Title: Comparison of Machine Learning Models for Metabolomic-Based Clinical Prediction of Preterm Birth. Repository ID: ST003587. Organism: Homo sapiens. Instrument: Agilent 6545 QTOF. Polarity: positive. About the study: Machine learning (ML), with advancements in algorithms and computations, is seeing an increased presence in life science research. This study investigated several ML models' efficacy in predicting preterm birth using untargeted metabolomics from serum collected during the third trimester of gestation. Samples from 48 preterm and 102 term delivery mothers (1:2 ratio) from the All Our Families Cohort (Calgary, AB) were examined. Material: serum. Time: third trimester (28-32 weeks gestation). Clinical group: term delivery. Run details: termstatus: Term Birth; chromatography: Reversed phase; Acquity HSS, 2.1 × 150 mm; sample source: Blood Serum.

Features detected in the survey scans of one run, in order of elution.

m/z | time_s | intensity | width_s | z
641.122 | 215 | 1.2e3 | 3 | -
451.124 | 215 | 9.6e2 | 3 | -
314.043 | 215 | 9.1e2 | 3 | -
412.055 | 215 | 9.1e2 | 3 | -
625.150 | 215 | 8.0e2 | 3 | -
277.036 | 215 | 7.6e2 | 5 | -
337.034 | 215 | 6.4e2 | 3 | -
142.055 | 215 | 5.7e2 | 3 | -
195.041 | 215 | 5.5e2 | 5 | -
210.044 | 215 | 2.4e3 | 5 | -
379.133 | 215 | 1.9e3 | 3 | 1
187.096 | 215 | 1.7e3 | 4 | -
97.991 | 215 | 1.0e3 | 6 | -
631.167 | 215 | 9.3e2 | 3 | -
95.049 | 215 | 7.9e2 | 6 | -
237.004 | 215 | 6.4e2 | 7 | -
131.537 | 215 | 5.4e2 | 4 | -
187.062 | 215 | 5.4e2 | 3 | -
273.157 | 215 | 1.8e3 | 3 | -
285.118 | 215 | 1.4e3 | 3 | 1
106.027 | 215 | 9.3e2 | 6 | -
582.297 | 215 | 8.8e2 | 4 | -
191.008 | 215 | 7.2e2 | 3 | -
56.049 | 216 | 1.8e3 | 3 | -
148.112 | 216 | 1.2e3 | 4 | -
195.149 | 216 | 1.0e3 | 4 | -
168.100 | 216 | 9.3e2 | 8 | -
295.138 | 216 | 7.3e2 | 2 | -
267.082 | 216 | 5.3e2 | 6 | -
432.209 | 216 | 4.2e3 | 6 | 1
103.590 | 216 | 3.6e3 | 3 | -
410.227 | 216 | 1.7e3 | 6 | 1
165.138 | 216 | 1.5e3 | 3 | -
126.592 | 216 | 1.4e3 | 3 | -
180.063 | 216 | 7.2e2 | 4 | -
128.107 | 216 | 6.5e2 | 4 | -
221.116 | 216 | 5.8e2 | 4 | -
418.228 | 216 | 3.1e3 | 9 | 1
200.128 | 216 | 2.4e3 | 4 | -
184.169 | 216 | 1.8e3 | 3 | -
245.099 | 216 | 1.7e3 | 7 | -
347.137 | 216 | 6.7e2 | 3 | -
319.162 | 217 | 3.0e3 | 12 | -
132.102 | 217 | 2.0e3 | 4 | -
211.057 | 217 | 8.9e2 | 3 | -
373.118 | 217 | 5.7e2 | 3 | -
154.084 | 217 | 3.2e3 | 3 | -
182.080 | 217 | 2.5e3 | 5 | -
543.283 | 217 | 1.9e3 | 5 | -
448.240 | 217 | 1.7e3 | 10 | -
693.366 | 217 | 5.7e2 | 9 | -
158.118 | 217 | 3.0e3 | 3 | -
617.314 | 217 | 1.8e3 | 11 | -
216.123 | 217 | 1.5e3 | 4 | -
263.080 | 217 | 7.4e2 | 9 | -
194.079 | 217 | 5.9e2 | 7 | -
545.293 | 218 | 4.5e3 | 5 | 1
219.110 | 218 | 3.0e3 | 3 | 1
259.151 | 218 | 1.5e3 | 3 | -
180.100 | 218 | 1.4e3 | 7 | -
275.136 | 218 | 1.1e3 | 11 | -
478.251 | 218 | 3.2e3 | 4 | 1
515.283 | 218 | 9.7e2 | 3 | 1
183.063 | 218 | 4.1e3 | 3 | -
174.092 | 218 | 8.0e2 | 3 | -
653.361 | 219 | 6.5e2 | 4 | 1
374.204 | 219 | 5.9e2 | 3 | -
189.123 | 219 | 1.3e3 | 3 | -
316.211 | 219 | 6.5e2 | 4 | -
244.154 | 219 | 5.5e2 | 5 | -
177.052 | 219 | 5.4e2 | 10 | -
437.224 | 219 | 1.4e3 | 3 | -
556.309 | 219 | 9.2e2 | 3 | -
215.089 | 220 | 2.2e3 | 4 | -
413.215 | 220 | 3.3e3 | 4 | -
249.157 | 220 | 2.4e3 | 3 | 1
227.175 | 220 | 2.1e3 | 3 | -
234.110 | 221 | 2.7e3 | 3 | -
97.036 | 221 | 2.4e3 | 3 | -
198.044 | 221 | 1.8e3 | 3 | -
198.083 | 221 | 1.8e3 | 3 | -
171.099 | 221 | 1.2e3 | 3 | -
117.549 | 221 | 1.2e3 | 3 | -
219.084 | 221 | 1.8e3 | 3 | -
257.099 | 221 | 1.0e3 | 5 | -
253.105 | 222 | 3.1e3 | 4 | 1
256.154 | 222 | 2.2e3 | 3 | 1
272.185 | 222 | 1.2e3 | 3 | -
213.073 | 222 | 9.4e2 | 10 | -
172.097 | 222 | 6.5e2 | 3 | -
414.217 | 222 | 6.2e2 | 5 | -
158.096 | 222 | 5.5e2 | 4 | -
255.170 | 222 | 4.5e3 | 3 | -
283.166 | 222 | 1.7e3 | 2 | -
531.313 | 222 | 1.3e3 | 3 | 1
184.097 | 222 | 1.1e3 | 3 | -
303.141 | 222 | 1.5e3 | 13 | -
344.157 | 222 | 1.3e3 | 3 | -
238.105 | 222 | 8.4e2 | 2 | -
259.115 | 223 | 1.5e3 | 4 | 1
112.076 | 223 | 1.3e3 | 3 | -
300.201 | 223 | 9.5e2 | 3 | -
161.065 | 223 | 7.3e2 | 4 | -
90.976 | 223 | 7.2e2 | 11 | -
217.098 | 223 | 2.9e3 | 3 | 1
127.041 | 223 | 1.2e3 | 6 | -
109.517 | 223 | 1.0e3 | 4 | -
122.545 | 223 | 9.3e2 | 4 | -
317.090 | 223 | 9.2e2 | 4 | -
216.606 | 223 | 7.6e2 | 2 | -
137.559 | 223 | 5.4e2 | 2 | -
162.567 | 223 | 5.4e2 | 3 | -
297.094 | 223 | 5.4e2 | 6 | -
206.089 | 224 | 4.2e3 | 3 | 2
200.164 | 224 | 3.7e3 | 3 | 1
300.147 | 224 | 3.7e3 | 2 | 2
136.047 | 224 | 2.3e3 | 5 | -
365.126 | 224 | 1.6e3 | 3 | 1
151.059 | 224 | 1.5e3 | 3 | 2
345.148 | 224 | 6.5e2 | 3 | -
107.966 | 224 | 5.9e2 | 7 | -
81.017 | 224 | 4.4e3 | 5 | -
102.032 | 224 | 2.1e3 | 5 | -
142.555 | 224 | 1.8e3 | 3 | -
188.564 | 224 | 1.7e3 | 3 | 2
99.080 | 224 | 1.6e3 | 4 | -
281.174 | 224 | 1.5e3 | 3 | 1
276.130 | 224 | 1.3e3 | 2 | 2
114.055 | 224 | 1.2e3 | 6 | -
242.033 | 224 | 1.1e3 | 4 | -
134.542 | 224 | 1.0e3 | 3 | -
192.072 | 224 | 8.5e2 | 3 | -
343.149 | 224 | 8.3e2 | 3 | -
193.998 | 224 | 7.9e2 | 14 | -
282.041 | 224 | 6.8e2 | 4 | -
111.037 | 224 | 6.4e2 | 4 | -
380.090 | 224 | 6.0e2 | 3 | -
271.052 | 224 | 5.7e2 | 3 | -
209.137 | 224 | 5.4e2 | 3 | -
130.030 | 224 | 3.6e3 | 5 | -
110.536 | 224 | 2.8e3 | 5 | -
151.075 | 224 | 1.1e3 | 3 | -
187.096 | 224 | 1.1e3 | 8 | -
383.137 | 224 | 9.9e2 | 2 | -
335.157 | 224 | 9.9e2 | 4 | -
90.022 | 224 | 9.3e2 | 5 | -
365.177 | 224 | 7.5e2 | 7 | -
205.103 | 224 | 7.5e2 | 5 | -
91.054 | 224 | 6.5e2 | 3 | -
105.069 | 224 | 6.4e2 | 6 | -
243.055 | 224 | 6.3e2 | 3 | -
130.531 | 224 | 6.1e2 | 4 | -
193.095 | 225 | 2.2e3 | 4 | -
249.071 | 225 | 1.8e3 | 4 | 1
169.086 | 225 | 1.5e3 | 4 | -
241.015 | 225 | 1.1e3 | 4 | -
653.361 | 225 | 1.1e3 | 3 | -
131.551 | 225 | 8.8e2 | 4 | -
244.092 | 225 | 5.8e2 | 5 | -
243.083 | 225 | 9.6e2 | 3 | -
171.065 | 225 | 5.9e2 | 6 | -
273.129 | 225 | 5.7e2 | 10 | -
252.134 | 226 | 2.2e3 | 3 | -
352.222 | 226 | 6.9e2 | 4 | -
206.117 | 226 | 5.7e2 | 4 | -
330.178 | 226 | 2.0e3 | 3 | 1
226.112 | 226 | 1.4e3 | 13 | -
245.099 | 227 | 1.7e3 | 4 | -
233.126 | 227 | 4.1e3 | 3 | 1
239.138 | 227 | 9.2e2 | 7 | -
343.031 | 227 | 2.9e3 | 3 | -
155.107 | 227 | 2.9e3 | 3 | -
140.107 | 227 | 1.8e3 | 3 | -
319.135 | 227 | 1.7e3 | 4 | -
185.079 | 227 | 1.4e3 | 4 | -
190.084 | 228 | 3.2e3 | 3 | 1
283.165 | 228 | 1.5e3 | 4 | -
142.976 | 228 | 5.8e2 | 36 | -
168.100 | 228 | 1.1e3 | 4 | -
238.105 | 228 | 9.2e2 | 5 | -
133.539 | 228 | 6.3e2 | 7 | -
171.112 | 228 | 2.9e3 | 4 | -
388.183 | 228 | 8.5e2 | 6 | -
236.090 | 228 | 6.6e2 | 7 | -
221.078 | 229 | 2.7e3 | 4 | 1
267.120 | 229 | 2.1e3 | 7 | -
125.107 | 229 | 1.1e3 | 4 | -
193.084 | 229 | 3.1e3 | 5 | -
144.102 | 229 | 1.7e3 | 4 | -
205.084 | 229 | 1.7e3 | 3 | -
432.209 | 229 | 6.8e2 | 3 | -
112.533 | 229 | 5.8e2 | 4 | -
178.084 | 229 | 3.6e3 | 4 | -
295.132 | 229 | 1.1e3 | 4 | -
315.148 | 229 | 7.9e2 | 3 | 3
464.235 | 229 | 6.0e2 | 3 | -
158.154 | 230 | 1.6e3 | 3 | -
139.075 | 230 | 1.1e3 | 4 | -
174.057 | 230 | 1.1e3 | 4 | -
167.068 | 230 | 7.5e2 | 5 | -
156.102 | 230 | 6.9e2 | 4 | -
197.078 | 230 | 3.6e3 | 8 | -
111.080 | 230 | 2.3e3 | 5 | -
248.128 | 230 | 6.3e2 | 4 | -
93.070 | 230 | 5.9e2 | 3 | -
227.124 | 230 | 5.5e2 | 5 | -
243.120 | 231 | 2.7e3 | 10 | 1
97.065 | 231 | 1.5e3 | 6 | -
169.133 | 231 | 1.2e3 | 4 | -
182.035 | 231 | 1.1e3 | 4 | -
240.121 | 231 | 7.8e2 | 3 | -
484.260 | 231 | 6.9e2 | 16 | -
291.131 | 231 | 6.9e2 | 5 | -
323.196 | 231 | 5.5e2 | 4 | -
188.070 | 231 | 4.1e3 | 4 | 1
246.170 | 231 | 3.0e3 | 3 | -
160.053 | 231 | 1.2e3 | 5 | -
229.141 | 231 | 8.9e2 | 3 | -
307.128 | 231 | 9.7e2 | 8 | -
152.107 | 231 | 8.7e2 | 5 | -
361.172 | 231 | 6.8e2 | 3 | -
146.058 | 231 | 5.8e2 | 10 | -
483.256 | 232 | 2.5e3 | 16 | -
134.547 | 232 | 1.4e3 | 7 | -
546.296 | 232 | 1.2e3 | 10 | -
171.101 | 232 | 7.7e2 | 2 | -
226.110 | 232 | 7.1e2 | 3 | -
115.075 | 232 | 6.7e2 | 6 | -
490.251 | 232 | 6.6e2 | 4 | -
295.078 | 232 | 5.8e2 | 4 | -
237.109 | 232 | 2.1e3 | 3 | -
505.301 | 232 | 1.9e3 | 10 | -
556.309 | 232 | 8.5e2 | 8 | -
153.091 | 232 | 6.8e2 | 6 | -
524.283 | 232 | 9.3e2 | 3 | 1
180.100 | 233 | 1.3e3 | 11 | -
224.163 | 233 | 1.2e3 | 4 | -
125.523 | 233 | 9.9e2 | 4 | -
195.062 | 233 | 8.1e2 | 5 | -
242.175 | 234 | 2.9e3 | 4 | 1
256.024 | 234 | 2.4e3 | 4 | -
215.029 | 234 | 1.7e3 | 5 | -
273.064 | 234 | 1.2e3 | 6 | -
299.146 | 234 | 9.6e2 | 6 | -
234.043 | 234 | 9.2e2 | 4 | -
309.181 | 234 | 8.0e2 | 8 | -
446.226 | 234 | 6.0e2 | 17 | -
529.292 | 234 | 1.5e3 | 9 | -
250.084 | 234 | 1.1e3 | 5 | -
191.044 | 234 | 9.9e2 | 3 | -
104.536 | 234 | 9.5e2 | 3 | -
346.222 | 234 | 5.3e2 | 2 | -
233.126 | 235 | 2.4e3 | 4 | -
330.178 | 235 | 1.5e3 | 3 | 1
208.095 | 235 | 1.7e3 | 4 | -
437.224 | 235 | 5.9e2 | 5 | -
240.159 | 235 | 5.6e2 | 4 | -
171.113 | 235 | 3.8e3 | 4 | -
144.102 | 235 | 2.0e3 | 4 | -
179.128 | 236 | 1.1e3 | 3 | -
125.541 | 236 | 7.2e2 | 6 | -
191.030 | 236 | 9.2e2 | 4 | -
88.039 | 236 | 6.7e2 | 3 | -
147.042 | 236 | 4.5e3 | 3 | -
214.007 | 236 | 2.2e3 | 4 | -
289.125 | 236 | 1.9e3 | 4 | -
338.193 | 236 | 1.4e3 | 3 | 1
521.296 | 236 | 8.2e2 | 10 | -
194.117 | 237 | 1.9e3 | 4 | -
445.230 | 237 | 1.4e3 | 5 | -
80.507 | 237 | 1.3e3 | 3 | -
256.116 | 237 | 8.6e2 | 5 | -
77.039 | 237 | 7.0e2 | 4 | -
148.562 | 237 | 5.7e2 | 4 | -
344.227 | 237 | 1.9e3 | 3 | 1
176.068 | 237 | 1.6e3 | 4 | -
255.170 | 237 | 1.5e3 | 4 | -
126.530 | 237 | 8.2e2 | 4 | -
141.034 | 237 | 6.4e2 | 2 | -
265.154 | 237 | 5.5e2 | 4 | -
247.078 | 237 | 4.0e3 | 3 | 1
105.033 | 237 | 3.2e3 | 3 | -
206.012 | 237 | 2.5e3 | 3 | -
128.070 | 237 | 6.2e2 | 4 | -
488.271 | 237 | 5.7e2 | 4 | -
181.122 | 237 | 5.6e2 | 3 | -
101.020 | 238 | 4.1e3 | 3 | -
170.081 | 238 | 2.0e3 | 3 | -
345.177 | 238 | 1.8e3 | 4 | 1
124.076 | 238 | 1.7e3 | 4 | -
121.534 | 238 | 1.3e3 | 4 | -
320.125 | 238 | 1.1e3 | 3 | -
202.048 | 238 | 1.0e3 | 4 | -
303.132 | 238 | 6.4e2 | 6 | -
327.200 | 238 | 5.5e2 | 3 | -
221.984 | 238 | 5.3e2 | 3 | -
214.045 | 238 | 1.1e3 | 4 | -
259.054 | 238 | 7.7e2 | 5 | -
119.523 | 238 | 5.4e2 | 3 | -
203.029 | 238 | 1.2e3 | 4 | -
211.058 | 238 | 6.6e2 | 5 | -
404.215 | 239 | 3.1e3 | 8 | -
499.251 | 239 | 1.5e3 | 3 | 1
229.140 | 239 | 1.3e3 | 3 | -
409.203 | 239 | 6.2e2 | 6 | -
589.319 | 239 | 3.4e3 | 6 | 1
183.063 | 239 | 8.7e2 | 4 | -
333.144 | 239 | 7.5e2 | 5 | -
173.018 | 239 | 5.7e2 | 4 | -
654.346 | 239 | 2.1e3 | 4 | 1
478.251 | 239 | 1.6e3 | 7 | 1
764.430 | 239 | 1.4e3 | 5 | -
88.509 | 239 | 5.7e2 | 15 | -
323.196 | 239 | 5.7e2 | 6 | -
183.101 | 240 | 2.9e3 | 9 | 1
388.219 | 240 | 2.3e3 | 3 | 1
151.073 | 240 | 1.5e3 | 4 | -
501.267 | 240 | 9.8e2 | 4 | 1
405.217 | 240 | 6.2e2 | 8 | -
427.230 | 240 | 6.1e2 | 4 | -
686.371 | 240 | 5.8e2 | 7 | -
158.048 | 240 | 3.1e3 | 3 | 2
559.309 | 240 | 3.0e3 | 5 | 1
189.014 | 240 | 2.3e3 | 3 | -
548.292 | 240 | 7.3e2 | 6 | -
163.044 | 240 | 6.5e2 | 3 | -
631.329 | 240 | 5.9e2 | 7 | -
281.134 | 240 | 5.4e2 | 13 | -
137.534 | 240 | 1.9e3 | 4 | -
386.204 | 240 | 1.8e3 | 12 | 1
542.301 | 240 | 1.8e3 | 18 | -
263.135 | 240 | 5.7e2 | 9 | -
305.148 | 241 | 1.2e3 | 4 | -
265.104 | 241 | 8.4e2 | 7 | -
601.319 | 241 | 7.7e2 | 5 | -
113.096 | 241 | 7.6e2 | 4 | -
603.334 | 241 | 7.4e2 | 9 | -
179.068 | 241 | 3.2e3 | 4 | -
657.364 | 241 | 2.7e3 | 10 | 1
557.293 | 241 | 7.7e2 | 11 | -
153.091 | 241 | 5.4e2 | 16 | -
255.120 | 241 | 1.7e3 | 13 | -
728.382 | 241 | 1.5e3 | 5 | -
199.058 | 241 | 1.4e3 | 4 | -
301.151 | 241 | 7.1e2 | 4 | -
290.159 | 241 | 7.1e2 | 4 | -
390.248 | 242 | 1.7e3 | 3 | 1
363.161 | 242 | 1.6e3 | 4 | -
261.069 | 242 | 7.8e2 | 3 | -
307.162 | 242 | 6.7e2 | 4 | -
700.388 | 242 | 3.7e3 | 11 | 1
667.377 | 242 | 1.1e3 | 8 | -
251.088 | 242 | 1.9e3 | 3 | -
196.058 | 243 | 8.7e2 | 3 | -
317.154 | 243 | 5.5e2 | 6 | -
189.050 | 243 | 1.4e3 | 3 | -
594.325 | 243 | 2.0e3 | 14 | -
174.112 | 243 | 7.3e2 | 3 | -
190.084 | 244 | 1.0e3 | 3 | -
192.100 | 244 | 8.0e2 | 14 | -
463.290 | 244 | 7.9e2 | 3 | -
202.085 | 244 | 5.8e2 | 3 | -
524.283 | 244 | 1.9e3 | 8 | 1
152.107 | 244 | 5.8e2 | 3 | -
155.107 | 244 | 9.9e2 | 5 | -
100.076 | 245 | 1.8e3 | 8 | -
293.185 | 245 | 1.4e3 | 3 | 1
260.185 | 245 | 8.5e2 | 3 | -
97.065 | 245 | 1.4e3 | 8 | -
616.368 | 245 | 1.3e3 | 10 | -
147.031 | 245 | 7.3e2 | 59 | -
308.688 | 245 | 6.3e2 | 13 | -
299.146 | 245 | 4.2e3 | 5 | 1
366.238 | 245 | 3.9e3 | 3 | 1
211.058 | 245 | 1.3e3 | 4 | -
331.135 | 245 | 5.4e2 | 2 | -
191.128 | 246 | 7.8e2 | 5 | -
109.064 | 246 | 5.7e2 | 8 | -
275.080 | 246 | 2.3e3 | 5 | -
169.086 | 246 | 1.5e3 | 5 | -
115.041 | 246 | 1.4e3 | 5 | -
95.086 | 246 | 1.2e3 | 6 | -
640.360 | 246 | 2.6e3 | 12 | 1
259.115 | 246 | 1.9e3 | 11 | -
219.099 | 246 | 1.9e3 | 3 | -
189.014 | 246 | 1.3e3 | 4 | -
167.032 | 246 | 7.7e2 | 3 | -
204.123 | 246 | 7.3e2 | 3 | -
361.181 | 246 | 5.7e2 | 6 | -
442.245 | 246 | 5.6e2 | 6 | -
127.039 | 247 | 1.3e3 | 4 | -
595.328 | 247 | 7.1e2 | 15 | -
113.023 | 247 | 1.1e3 | 4 | -
612.335 | 247 | 8.3e2 | 15 | -
317.206 | 247 | 3.2e3 | 3 | 1
227.125 | 247 | 2.2e3 | 5 | 1
441.246 | 247 | 1.5e3 | 5 | -
260.166 | 247 | 1.3e3 | 3 | -
289.152 | 247 | 9.7e2 | 17 | -
632.363 | 247 | 7.3e2 | 5 | -
